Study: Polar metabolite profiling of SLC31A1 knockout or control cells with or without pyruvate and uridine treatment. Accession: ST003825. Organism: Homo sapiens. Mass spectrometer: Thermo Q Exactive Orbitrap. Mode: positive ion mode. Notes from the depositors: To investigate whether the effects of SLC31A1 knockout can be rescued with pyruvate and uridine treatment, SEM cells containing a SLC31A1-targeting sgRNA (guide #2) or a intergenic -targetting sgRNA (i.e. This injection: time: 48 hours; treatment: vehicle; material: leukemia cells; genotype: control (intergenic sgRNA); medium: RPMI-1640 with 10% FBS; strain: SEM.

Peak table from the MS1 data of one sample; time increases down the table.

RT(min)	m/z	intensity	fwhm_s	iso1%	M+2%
7.68	253.111	9.4e4	42	-	-
7.68	344.096	8.5e4	63	-	-
7.68	367.016	8.0e4	11	-	-
7.68	361.074	5.0e4	10	-	-
7.71	246.097	3.0e5	24	-	-
7.71	391.086	2.6e5	30	-	-
7.71	510.145	1.0e5	22	-	-
7.71	335.096	1.0e5	57	-	-
7.71	212.055	8.3e4	46	-	-
7.71	184.181	6.3e4	55	-	-
7.71	285.108	5.6e4	8	-	-
7.71	395.070	5.2e4	7	-	-
7.73	168.077	1.9e5	21	-	-
7.73	403.084	1.3e5	67	-	-
7.73	413.067	7.2e4	15	-	-
7.73	355.063	4.9e4	20	-	-
7.76	292.083	1.2e5	13	-	-
7.76	373.074	8.1e4	105	-	-
7.76	433.143	5.0e4	13	-	-
7.76	396.111	4.6e4	13	-	-
7.78	354.082	1.7e5	19	-	-
7.78	244.129	1.4e5	16	-	-
7.78	217.070	1.0e5	30	-	-
7.78	370.132	8.7e4	34	-	-
7.78	306.074	7.8e4	10	-	-
7.78	158.092	7.6e4	19	-	-
7.81	172.060	3.0e5	37	-	-
7.81	359.038	2.2e5	10	-	-
7.81	213.123	1.9e5	66	-	-
7.81	194.117	1.9e5	131	-	-
7.81	316.063	1.6e5	42	-	-
7.81	349.086	1.2e5	27	-	-
7.81	415.097	8.9e4	13	-	-
7.81	120.070	8.4e4	39	-	-
7.81	209.003	8.2e4	9	-	-
7.81	168.069	6.9e4	37	-	-
7.81	270.118	4.7e4	16	-	-
7.83	163.071	2.2e5	12	-	-
7.83	243.097	1.9e5	21	-	-
7.83	148.097	1.5e5	33	-	-
7.83	121.040	8.6e4	6	-	-
7.83	428.138	7.4e4	40	-	-
7.83	250.988	7.3e4	60	-	-
7.83	205.082	6.9e4	52	-	-
7.83	241.082	5.8e4	13	-	-
7.86	296.097	3.7e5	60	-	-
7.86	403.096	3.4e5	22	-	-
7.86	162.076	2.4e5	70	-	-
7.86	151.029	1.4e5	15	-	-
7.86	261.108	1.3e5	58	-	-
7.86	178.035	1.1e5	39	-	-
7.86	116.067	8.7e4	10	-	-
7.86	456.070	7.5e4	10	-	-
7.86	788.608	7.2e4	21	-	-
7.86	177.066	6.2e4	43	-	-
7.88	215.055	4.2e5	28	-	-
7.88	216.050	3.4e5	12	-	-
7.88	331.043	2.8e5	10	-	-
7.88	229.082	2.6e5	51	-	-
7.88	196.060	2.0e5	34	-	-
7.88	326.088	1.7e5	13	-	-
7.88	170.129	1.4e5	51	-	-
7.88	139.039	9.6e4	42	-	-
7.88	333.059	9.5e4	13	-	-
7.88	346.112	7.9e4	21	-	-
7.88	287.087	7.5e4	28	-	-
7.88	256.045	7.1e4	16	-	-
7.88	375.149	6.7e4	16	-	-
7.91	430.090	4.0e5	58	-	-
7.91	385.127	3.7e5	13	23	-
7.91	258.061	2.5e5	55	-	-
7.91	500.105	1.9e5	9	-	-
7.91	221.065	1.3e5	19	-	-
7.91	554.131	1.2e5	18	-	-
7.91	140.071	1.1e5	21	-	-
7.91	334.112	1.1e5	49	-	-
7.91	154.044	9.2e4	30	-	-
7.91	161.165	8.5e4	25	-	-
7.91	332.061	8.5e4	15	-	-
7.91	329.086	8.2e4	40	-	-
7.91	294.118	8.2e4	21	-	-
7.91	171.040	7.7e4	27	-	-
7.91	363.139	7.7e4	19	-	-
7.91	402.112	6.8e4	61	-	-
7.91	74.023	6.3e4	15	-	-
7.91	308.097	6.2e4	10	-	-
7.91	235.100	5.7e4	30	-	-
7.93	298.093	4.1e5	10	-	-
7.93	247.129	2.0e5	15	-	-
7.93	192.037	1.7e5	18	-	-
7.93	191.979	1.7e5	12	-	-
7.93	376.133	1.7e5	49	-	-
7.93	471.112	1.7e5	10	-	-
7.93	302.052	1.4e5	9	-	-
7.93	306.129	1.1e5	15	-	-
7.93	325.030	1.0e5	7	-	-
7.93	365.106	1.0e5	49	-	-
7.93	400.123	9.8e4	7	-	-
7.93	502.121	9.7e4	10	-	-
7.93	413.062	9.0e4	10	-	-
7.93	297.097	8.6e4	15	-	-
7.93	290.086	7.5e4	52	-	-
7.93	203.056	7.3e4	21	-	-
7.93	374.106	6.7e4	36	-	-
7.93	340.112	4.9e4	12	-	-
7.96	363.091	3.2e5	18	23	-
7.96	271.092	2.8e5	24	-	-
7.96	359.107	2.4e5	24	-	-
7.96	193.047	2.2e5	21	-	-
7.96	205.191	1.8e5	106	-	-
7.96	277.074	1.2e5	31	-	-
7.96	178.123	1.1e5	33	-	-
7.96	264.107	1.1e5	43	-	-
7.96	350.107	8.7e4	24	-	-
7.96	305.001	7.0e4	7	-	-
7.96	383.091	6.8e4	13	-	-
7.96	760.576	6.3e4	9	-	-
7.98	192.059	4.1e5	22	-	-
7.98	810.127	3.8e5	15	32	-
7.98	366.114	3.2e5	10	-	-
7.98	336.052	2.5e5	10	-	-
7.98	173.021	2.5e5	13	-	-
7.98	195.061	2.2e5	40	-	-
7.98	499.056	1.9e5	7	-	-
7.98	192.120	1.8e5	15	-	-
7.98	494.150	1.7e5	15	-	-
7.98	160.024	1.4e5	33	-	-
7.98	707.070	1.4e5	7	-	-
7.98	180.087	1.4e5	19	-	-
7.98	199.071	1.2e5	28	-	-
7.98	497.059	1.2e5	9	-	-
7.98	320.096	8.9e4	48	-	-
7.98	582.127	8.5e4	27	-	-
7.98	286.103	6.5e4	10	-	-
8.01	340.046	3.4e5	9	-	-
8.01	719.053	3.2e5	9	-	-
8.01	444.055	2.0e5	7	-	-
8.01	342.043	1.8e5	9	-	-
8.01	177.043	1.7e5	7	-	-
8.01	98.984	1.6e5	12	-	-
8.01	448.049	1.5e5	7	-	-
8.01	179.040	1.4e5	6	-	-
8.01	245.113	1.3e5	25	-	-
8.01	501.053	1.3e5	6	-	-
8.01	344.089	1.3e5	9	-	-
8.01	297.068	9.8e4	28	-	-
8.01	322.112	9.3e4	42	-	-
8.01	277.090	9.2e4	19	-	-
8.01	272.088	9.0e4	42	-	-
8.01	158.081	8.4e4	36	-	-
8.01	393.049	8.3e4	6	-	-
8.01	181.061	7.5e4	31	-	-
8.03	210.061	4.0e5	22	-	-
8.03	566.132	3.3e5	16	-	-
8.03	233.085	2.5e5	30	-	-
8.03	446.052	2.1e5	10	-	-
8.03	167.034	2.1e5	31	-	-
8.03	295.084	2.0e5	36	-	-
8.03	227.102	2.0e5	28	-	-
8.03	185.044	1.9e5	30	-	-
8.03	214.032	1.9e5	22	-	-
8.03	146.045	1.5e5	31	-	-
8.03	233.066	1.4e5	30	-	-
8.03	127.050	1.3e5	36	-	-
8.03	602.155	1.2e5	27	-	-
8.03	264.089	9.1e4	22	-	-
8.03	358.054	9.0e4	18	-	-
8.03	385.072	8.8e4	34	-	-
8.03	152.071	7.6e4	13	-	-
8.03	150.066	6.6e4	7	-	-
8.03	318.080	6.2e4	22	-	-
8.03	150.055	5.2e4	33	-	-
8.06	190.071	3.8e5	37	-	-
8.06	232.043	2.6e5	24	-	-
8.06	147.029	1.8e5	12	-	-
8.06	407.080	1.8e5	28	-	-
8.06	482.094	1.8e5	9	-	-
8.06	410.071	1.6e5	15	-	-
8.06	304.113	1.3e5	37	-	-
8.06	287.075	1.3e5	13	-	-
8.06	194.085	1.2e5	28	-	-
8.06	188.055	1.0e5	52	-	-
8.06	352.123	1.0e5	45	-	-
8.06	173.044	1.0e5	33	-	-
8.06	168.011	8.7e4	18	-	-
8.06	143.045	8.3e4	55	-	-
8.06	203.074	8.0e4	21	-	-
8.06	248.124	8.0e4	58	-	-
8.06	155.034	7.9e4	39	-	-
8.06	290.055	7.7e4	7	-	-
8.08	304.065	3.8e5	19	-	-
8.08	291.051	2.9e5	10	-	-
8.08	160.060	2.0e5	34	-	-
8.08	308.078	2.0e5	13	-	-
8.08	246.061	2.0e5	73	-	-
8.08	405.112	1.5e5	34	-	-
8.08	158.045	8.6e4	24	-	-
8.08	257.066	7.3e4	16	-	-
8.08	394.143	5.9e4	15	-	-
8.11	164.055	4.1e5	63	-	-
8.11	315.079	4.1e5	15	-	-
8.11	260.076	3.0e5	46	-	-
8.11	142.050	2.6e5	36	-	-
8.11	90.055	2.6e5	15	-	-
8.11	174.076	2.3e5	113	-	-
8.11	218.066	2.2e5	28	-	-
8.11	336.072	1.9e5	18	-	-
8.11	362.107	1.9e5	55	-	-
8.11	264.071	1.9e5	30	-	-
8.11	176.055	1.6e5	15	-	-
8.11	192.062	1.5e5	24	-	-
8.11	305.097	1.5e5	43	-	-
8.11	124.039	1.4e5	30	-	-
8.11	261.071	1.2e5	13	-	-
8.11	291.081	1.2e5	33	-	-
8.11	313.033	1.1e5	18	-	-
8.11	140.034	1.1e5	25	-	-
8.11	516.119	9.6e4	13	-	-
8.11	572.143	8.1e4	22	-	-
8.11	157.049	7.1e4	24	-	-
8.11	291.118	7.0e4	46	-	-
8.11	313.102	5.8e4	9	-	-
8.11	385.086	5.6e4	18	-	-
8.13	259.092	3.5e5	16	-	-
8.13	239.066	3.2e5	49	-	-
8.13	307.065	1.9e5	61	-	-
8.13	106.086	1.8e5	31	-	-
8.13	333.080	1.4e5	22	-	-
8.13	273.058	1.3e5	19	-	-
8.13	366.138	1.3e5	67	-	-
8.13	227.066	1.2e5	36	-	-
8.13	246.108	7.5e4	27	-	-
8.16	216.087	3.5e5	19	-	-
8.16	134.081	1.4e5	16	-	-
8.16	146.081	1.4e5	30	-	-
8.16	303.068	1.1e5	28	-	-
8.16	284.097	8.9e4	39	-	-
8.16	194.102	8.5e4	34	-	-
8.16	290.098	8.0e4	27	-	-
8.16	357.139	7.8e4	42	-	-
8.16	331.064	7.6e4	13	-	-
8.16	395.128	7.5e4	9	-	-
8.16	361.074	7.4e4	17	-	-
8.16	386.129	7.0e4	12	-	-
8.16	347.107	6.2e4	36	-	-
8.18	238.092	2.6e5	34	-	-
8.18	166.090	2.4e5	22	-	-
8.18	666.129	1.8e5	10	-	-
8.18	374.118	5.8e4	11	-	-
8.21	263.087	2.7e5	18	-	-
8.21	378.101	7.4e4	36	-	-
8.23	123.989	1.4e5	15	-	-
8.23	356.107	1.2e5	40	-	-
8.23	203.056	1.0e5	15	-	-
8.23	329.097	8.6e4	18	-	-
8.23	563.108	6.4e4	9	-	-
8.23	361.207	6.0e4	6	-	-
8.23	374.106	5.5e4	20	-	-
8.23	236.150	5.3e4	8	-	-
8.23	95.060	5.2e4	11	-	-
8.23	322.095	5.2e4	15	-	-
8.26	247.140	3.5e5	17	-	-
8.26	387.089	1.0e5	57	-	-
8.26	170.045	9.0e4	31	-	-
8.26	303.101	8.3e4	12	-	-
8.26	322.105	8.1e4	9	-	-
8.26	317.047	6.3e4	9	-	-
8.26	250.988	5.2e4	30	-	-
8.26	423.124	5.2e4	11	-	-
8.26	318.117	4.9e4	14	-	-
8.26	281.106	4.9e4	15	-	-
8.28	347.057	2.3e5	20	-	-
8.28	270.108	1.5e5	28	-	-
8.28	340.076	1.2e5	12	-	-
8.28	346.112	9.2e4	31	-	-
8.28	314.084	8.9e4	11	-	-
8.28	628.130	6.5e4	19	-	-
8.31	398.127	1.4e5	85	-	-
8.31	349.123	1.2e5	25	-	-
8.31	151.096	7.6e4	39	-	-
8.31	384.102	7.4e4	15	-	-
8.31	346.123	7.0e4	8	-	-
8.31	348.139	6.6e4	12	-	-
8.31	294.117	6.0e4	17	-	-
8.31	458.085	4.6e4	12	-	-
8.33	178.071	3.3e5	36	-	-
8.33	288.069	1.5e5	15	-	-
8.33	231.047	1.5e5	9	-	-
8.33	431.057	8.7e4	13	-	-
8.33	194.066	8.3e4	20	-	-
8.33	228.050	6.1e4	8	-	-
8.36	405.099	1.6e5	33	-	-
8.36	191.103	1.3e5	14	-	-
8.36	205.118	1.1e5	13	-	-
8.36	584.144	1.1e5	17	-	-
8.36	225.048	9.2e4	9	-	-
8.36	274.056	8.7e4	13	-	-
8.36	444.134	7.7e4	27	-	-
8.36	229.199	5.6e4	12	-	-
8.36	351.139	4.8e4	18	-	-
8.36	370.133	4.5e4	11	-	-
8.38	332.095	1.9e5	19	-	-
8.38	197.056	1.4e5	17	-	-
8.38	330.129	9.3e4	57	-	-
8.38	199.060	6.7e4	13	-	-
8.38	187.108	6.6e4	11	-	-
8.38	161.092	6.5e4	19	-	-
8.38	275.124	6.2e4	8	-	-
8.41	196.073	2.7e5	21	-	-
8.41	274.092	2.4e5	22	-	-
8.41	292.102	2.2e5	76	-	-
8.41	512.160	1.6e5	12	-	-
8.41	338.097	1.1e5	21	-	-
8.41	328.103	8.9e4	18	-	-
8.41	180.113	6.3e4	21	-	-
8.41	395.106	6.0e4	10	-	-
8.41	444.378	5.9e4	8	-	-
8.41	310.123	5.6e4	6	-	-
8.41	528.155	5.6e4	12	-	-
8.41	359.058	5.5e4	12	-	-
8.41	263.123	5.2e4	11	-	-
8.43	310.112	3.6e5	16	-	-
8.43	132.059	3.0e5	19	-	-
8.43	107.065	2.9e5	12	-	-
8.43	556.147	1.0e5	13	-	-
8.43	595.112	1.0e5	19	-	-
8.43	333.059	9.4e4	10	-	-
8.43	460.145	9.2e4	7	-	-
8.43	412.144	8.2e4	7	-	-
8.43	177.160	7.8e4	33	-	-
8.43	124.073	6.8e4	10	-	-
8.43	75.100	4.7e4	12	-	-
8.46	78.067	2.6e5	13	-	-
8.46	132.106	2.4e5	13	-	-
8.46	218.113	1.9e5	21	-	-
8.46	293.010	8.7e4	15	-	-
8.46	170.118	5.0e4	9	-	-
8.48	90.055	3.5e5	7	-	-
8.48	363.069	2.2e5	10	-	-
8.48	358.114	1.7e5	12	-	-
8.48	196.064	1.5e5	10	-	-
8.48	424.143	1.4e5	15	-	-
8.48	322.123	9.8e4	9	-	-
8.48	472.145	7.7e4	10	-	-
8.48	446.085	7.2e4	15	-	-
8.48	288.055	6.7e4	15	-	-
8.48	385.051	6.3e4	7	-	-
8.48	88.112	6.2e4	19	-	-
8.48	154.044	5.8e4	19	-	-
8.48	357.118	5.5e4	7	-	-
8.51	176.092	3.1e5	12	-	-
8.51	524.161	2.8e5	12	23	-
8.51	394.132	1.9e5	16	-	-
8.51	157.074	1.2e5	15	-	-
8.51	540.156	9.5e4	12	-	-
8.51	461.357	9.3e4	40	-	-
8.51	401.212	8.7e4	30	-	-
8.51	184.181	8.4e4	28	-	-
8.51	362.073	7.0e4	12	-	-
8.51	530.171	6.9e4	15	-	-
8.51	179.037	4.9e4	10	-	-
8.51	317.181	3.8e4	10	-	-
8.53	293.086	4.0e5	31	15	-
8.53	133.063	3.6e5	15	-	-
8.53	164.091	2.7e5	22	-	-
8.53	568.148	2.2e5	9	-	-
8.53	375.197	1.1e5	16	-	-
8.53	306.098	9.8e4	13	-	-
8.53	211.019	9.1e4	15	-	-
8.53	410.072	8.9e4	19	-	-
8.53	115.050	7.1e4	36	-	-
8.53	168.085	5.6e4	22	-	-
8.53	139.018	4.2e4	9	-	-
8.56	420.084	1.2e5	30	-	-
8.56	287.076	1.2e5	24	-	-
8.56	290.134	1.0e5	16	-	-
8.56	86.095	9.9e4	13	-	-
8.56	542.172	9.6e4	13	-	-
8.56	510.144	9.1e4	15	-	-
8.56	98.983	8.6e4	9	-	-
8.56	207.097	6.2e4	13	-	-
8.56	138.066	4.4e4	9	-	-
8.58	294.109	2.8e5	10	-	-
8.58	367.036	2.0e5	21	-	-
8.58	463.088	1.8e5	19	-	-
8.58	71.072	1.0e5	12	-	-
8.58	161.165	7.8e4	30	-	-
8.58	158.081	6.8e4	31	-	-
8.58	368.118	6.2e4	9	-	-
8.58	176.080	5.2e4	6	-	-
8.61	135.095	3.7e5	13	-	-
8.61	175.072	1.8e5	12	-	-
8.61	258.083	1.5e5	12	-	-
8.61	432.142	1.1e5	6	-	-
8.61	365.069	9.3e4	19	-	-
8.61	332.145	8.5e4	39	-	-
8.61	196.060	5.2e4	6	-	-
8.61	212.103	5.2e4	7	-	-
8.63	251.124	3.7e5	13	-	-
8.63	132.024	1.8e5	21	-	-
